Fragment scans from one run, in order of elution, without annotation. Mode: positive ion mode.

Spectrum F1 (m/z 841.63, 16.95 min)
strong (>30%): 334.170 413.161 500.096 572.205 580.919 583.350 614.407 622.998 650.650 657.455 670.740 671.464 707.680 728.546 795.580 822.810
medium (5-30%): 374.382 385.319 430.960 465.993 546.602 600.609 656.131 658.408 659.355 674.235 727.527 755.470 762.814 780.135 783.342 786.693 797.648 805.377 809.374 823.461

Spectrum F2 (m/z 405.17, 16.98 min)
strong (>30%): 308.180
medium (5-30%): 151.148 165.885 169.018 181.919 193.055 200.058 201.137 232.054 266.119 282.326 290.350 297.838 307.347 361.242 387.259
weak (<5%): 175.099 331.278 372.438 373.906 389.860

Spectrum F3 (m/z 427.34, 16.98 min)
strong (>30%): 393.163 409.098
medium (5-30%): 330.261 381.200
weak (<5%): 287.940 339.015 345.065

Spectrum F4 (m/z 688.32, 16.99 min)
strong (>30%): 651.178 652.085 669.280
medium (5-30%): 650.540 668.599
weak (<5%): 670.371

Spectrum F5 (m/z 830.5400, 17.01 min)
strong (>30%): 393.329 458.656 459.389 460.153
medium (5-30%): 354.439 362.041 394.429 436.325 461.109 464.148 523.996 534.229 555.129 562.289 585.564 613.676 628.185 639.796 659.247 671.214 676.140 691.723 703.436 732.297 733.355 747.138 749.587 759.237 769.525 770.839 772.479 777.223 783.496 786.419 790.991 813.656

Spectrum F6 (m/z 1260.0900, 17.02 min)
strong (>30%): 807.554 944.729 1054.456 1212.619 1222.445 1223.376 1241.003
medium (5-30%): 441.218 459.744 467.851 479.215 508.040 653.680 681.464 835.587 842.427 893.887 918.313 960.876 971.289 971.920 980.445 994.990 1006.693 1135.369
weak (<5%): 810.735

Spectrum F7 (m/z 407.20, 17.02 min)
strong (>30%): 310.172
medium (5-30%): 160.935 167.051 177.036 193.986 195.011 201.172 212.008 276.271 292.207 322.857 388.479 389.184
weak (<5%): 133.044 143.092 169.041 179.134 226.198 390.157

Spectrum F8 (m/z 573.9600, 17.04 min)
strong (>30%): 535.890 536.513 537.312 538.117 555.141
medium (5-30%): 266.266 327.342 337.346 362.665 365.251 368.909 385.292 397.300 401.039 436.305 437.920 442.306 448.122 450.287 472.652 473.330 502.031 510.029 518.016 518.870 527.784 556.140
weak (<5%): 181.834 338.252 440.938 454.766 455.406 474.234 486.716 493.873

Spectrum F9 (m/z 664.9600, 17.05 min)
strong (>30%): 604.959
medium (5-30%): 405.335 405.936 604.180 622.827 628.849
weak (<5%): 370.067 465.862 560.921 568.984

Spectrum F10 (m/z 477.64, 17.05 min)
strong (>30%): 307.763 419.166 434.395 439.284 441.069 442.195 447.443 449.001 450.119 459.005
medium (5-30%): 195.991 210.099 284.103 301.019 361.777 367.102 380.143 389.389 430.239 433.434 467.948

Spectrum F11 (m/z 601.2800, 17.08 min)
strong (>30%): 270.978 345.093 564.937
medium (5-30%): 198.987 288.913 583.216
weak (<5%): 253.127 272.026

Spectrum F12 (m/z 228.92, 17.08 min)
strong (>30%): 151.141
medium (5-30%): 187.003 197.839 200.943 208.241
weak (<5%): 84.088

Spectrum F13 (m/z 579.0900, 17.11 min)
strong (>30%): 353.102 561.009
medium (5-30%): 341.050 352.419 560.233
weak (<5%): 248.868 354.882 543.099

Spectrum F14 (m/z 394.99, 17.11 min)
strong (>30%): 298.258 359.058 362.049 363.014 376.318
medium (5-30%): 138.135 152.047 152.991 154.827 166.176 167.105 205.203 206.781 225.832 236.727 265.876 266.969 268.330 270.042 279.198 280.219 294.118 295.018 297.241 303.191 320.248 323.248 339.749 351.135 352.191 364.280 377.300 378.446 379.150
weak (<5%): 335.129 380.276

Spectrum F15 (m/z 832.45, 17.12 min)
strong (>30%): 459.388 460.201 461.071
medium (5-30%): 364.128 387.347 393.400 440.178 462.271 491.505 518.605 542.648 583.387 623.424 651.807 696.020 697.816 701.991 704.185 717.452 718.077 721.973 734.257 746.782 788.262 792.721 801.298 812.713 813.324
weak (<5%): 365.676 485.492 558.995 603.394 619.412 768.459 783.255

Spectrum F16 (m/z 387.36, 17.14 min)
strong (>30%): 150.963 169.145 232.062 265.952 290.094
medium (5-30%): 135.181 264.988
weak (<5%): 141.010

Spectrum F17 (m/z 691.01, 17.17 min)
strong (>30%): 652.094 652.977 653.984 655.076
medium (5-30%): 651.478

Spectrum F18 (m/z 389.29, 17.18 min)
strong (>30%): 232.208 233.095 291.196 292.113
medium (5-30%): 135.017 151.031 152.057 153.098 168.990 170.016 170.997 234.218 266.057 266.952 267.987

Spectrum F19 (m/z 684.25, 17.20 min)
strong (>30%): 648.252 665.238 666.159
medium (5-30%): 646.953 647.610 664.634
weak (<5%): 630.135

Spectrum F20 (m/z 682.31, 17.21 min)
strong (>30%): 664.213
medium (5-30%): 646.086 663.550
weak (<5%): 623.085 623.923

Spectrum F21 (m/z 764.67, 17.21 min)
strong (>30%): 684.839
medium (5-30%): 624.278 624.932 684.172
weak (<5%): 565.031 567.287

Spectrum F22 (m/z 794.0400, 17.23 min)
strong (>30%): 475.183 529.207 536.700 539.106 639.396 680.426 688.596 731.662 749.638 775.266 776.122
medium (5-30%): 328.268 362.669 431.924 488.283 497.209 510.380 519.100 531.515 532.194 567.690 581.391 601.378 618.588 629.472 707.020 725.544 733.625 735.297 746.179 747.913 750.728 756.746 757.432 761.693 772.749

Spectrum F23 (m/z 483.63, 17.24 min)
strong (>30%): 250.046 255.104 320.665 384.914 385.917 422.516 447.510 450.770 454.258 464.966
medium (5-30%): 168.876 239.862 247.157 252.060 288.081 290.313 296.798 313.147 347.250 362.758 375.133 393.437 399.280 401.443 402.866 406.794 414.234 418.412 426.456 442.033 446.102 451.406 456.072 465.708 467.937 468.571

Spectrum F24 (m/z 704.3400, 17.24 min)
strong (>30%): 617.364 660.325
medium (5-30%): 417.148 419.184 464.164 504.243 506.409 659.699 665.077 666.369 667.120 668.147
weak (<5%): 505.798 616.625 642.232 685.292

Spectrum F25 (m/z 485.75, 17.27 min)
strong (>30%): 158.143 272.327 290.188 297.213 302.003 303.094 372.122 411.332 427.082 443.527 449.264 453.514 467.111 475.983
medium (5-30%): 163.199 169.124 178.192 193.896 218.100 257.241 258.993 313.884 342.154 353.254 356.006 357.313 388.128 393.735 401.025 404.092 415.109 446.756 448.059 457.178 470.474 471.260

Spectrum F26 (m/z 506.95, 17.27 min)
strong (>30%): 195.043
medium (5-30%): 323.170 351.160 448.993 488.423 489.459
weak (<5%): 312.821

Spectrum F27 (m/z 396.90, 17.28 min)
strong (>30%): 363.678 364.291
medium (5-30%): 153.875 159.147 223.917 239.950 265.852 297.104 317.068 338.208 339.298 355.232 359.383 360.008 377.894 378.723 380.080 381.682 396.900
weak (<5%): 155.021 197.221 201.020 273.195 298.106 312.151 364.962 394.900

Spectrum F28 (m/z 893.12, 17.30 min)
strong (>30%): 479.537 542.396 574.954 577.543 666.367 708.139 856.213 857.352
medium (5-30%): 517.404 520.295 539.234 637.705 698.632 714.082 723.288 725.164 731.519 756.116 793.548 795.075 811.449 828.277 847.477 854.735 860.184 863.507 866.779 874.001 875.924
weak (<5%): 284.010 396.381

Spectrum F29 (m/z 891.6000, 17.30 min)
strong (>30%): 826.862 859.337 872.500 873.343
medium (5-30%): 465.750 497.376 504.054 506.010 545.663 549.768 593.914 601.024 646.293 652.465 671.053 675.347 707.115 735.787 754.189 767.433 768.368 805.888 817.283 822.422 828.767 841.383 842.981 847.371 850.636 852.505 853.498 855.295 857.038 864.624 871.583 877.223

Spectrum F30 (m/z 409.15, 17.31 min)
strong (>30%): 288.155
medium (5-30%): 311.033 312.018 327.029 340.404
weak (<5%): 213.095 339.274 394.442

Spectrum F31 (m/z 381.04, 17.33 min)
strong (>30%): 284.104 309.233 335.308 344.050 351.918 352.980
medium (5-30%): 119.116 169.089 175.070 211.001 241.046 251.295 264.291 266.067 267.813 288.721 295.976 300.703 308.099 321.277 322.191 323.098 324.049 338.783 342.095 345.254 361.890 363.274
weak (<5%): 159.162 166.027 188.077 262.302 340.723

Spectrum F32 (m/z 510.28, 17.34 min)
strong (>30%): 323.082 324.103 352.015 491.228 492.198
medium (5-30%): 311.034 312.146 325.209 351.033 352.985 369.252 451.940
weak (<5%): 334.019 350.398 473.139

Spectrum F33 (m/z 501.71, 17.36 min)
strong (>30%): 202.220 381.229 439.306 440.372 441.150 442.746 465.518 483.473 484.342 487.292
medium (5-30%): 263.766 273.294 318.003 321.145 337.692 339.991 340.904 343.098 349.020 355.422 359.744 368.818 379.429 380.322 387.210 390.132 403.479 409.500 418.880 420.745 429.322 457.297 466.238 469.086 474.375 485.214

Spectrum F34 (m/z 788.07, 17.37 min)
strong (>30%): 487.136 532.790 559.311 650.866 744.166 749.134 750.007 755.055 768.708 778.092
medium (5-30%): 249.068 263.068 273.089 373.377 380.035 465.223 490.113 504.083 516.494 561.211 601.394 656.506 668.220 682.261 683.004 711.390 718.940 751.352 757.700 769.568
weak (<5%): 313.987 391.252 651.526 723.410

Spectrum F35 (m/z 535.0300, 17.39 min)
strong (>30%): 497.011 498.258 499.053
medium (5-30%): 231.919 377.951 379.162 380.075 475.716 476.755
weak (<5%): 254.057 474.437

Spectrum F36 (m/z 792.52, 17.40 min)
strong (>30%): 407.086 510.540 534.550 575.340 592.368 706.268 746.183 748.519 755.867 757.504 761.388 762.456 773.672
medium (5-30%): 283.252 327.172 391.051 405.002 411.324 425.400 440.954 467.465 473.096 515.088 520.350 522.883 525.231 583.379 636.000 651.372 657.133 710.004 711.272 732.753 736.060 760.647 774.978

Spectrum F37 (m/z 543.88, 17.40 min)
strong (>30%): 339.181 360.285 406.862 410.974 508.120 525.137 526.140
medium (5-30%): 197.845 234.925 299.830 303.067 314.391 320.696 340.153 372.329 383.834 389.443 395.363 398.279 402.020 407.838 423.366 426.768 430.354 433.524 447.094 463.271 495.259 496.544 499.128 502.513 505.260 528.827 533.163
weak (<5%): 431.971 527.635

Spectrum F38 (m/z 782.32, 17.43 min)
strong (>30%): 435.115
medium (5-30%): 329.156 338.136 369.347 370.277 436.093 684.120
weak (<5%): 327.144 414.892 488.503 653.330 697.897 735.373 746.332

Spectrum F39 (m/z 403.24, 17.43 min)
strong (>30%): 369.220 385.107
medium (5-30%): 288.202 306.197 321.122 357.273

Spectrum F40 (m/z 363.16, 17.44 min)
strong (>30%): 150.994 169.116 231.997 265.922
medium (5-30%): 135.072 265.266

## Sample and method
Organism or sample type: Hyalidium penicilliforme
MS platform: LTQ Advantage Max spectrometer
Method: LTQ Advantage Max
Study: Cyanobacteria, Hyalidium penicilliforme
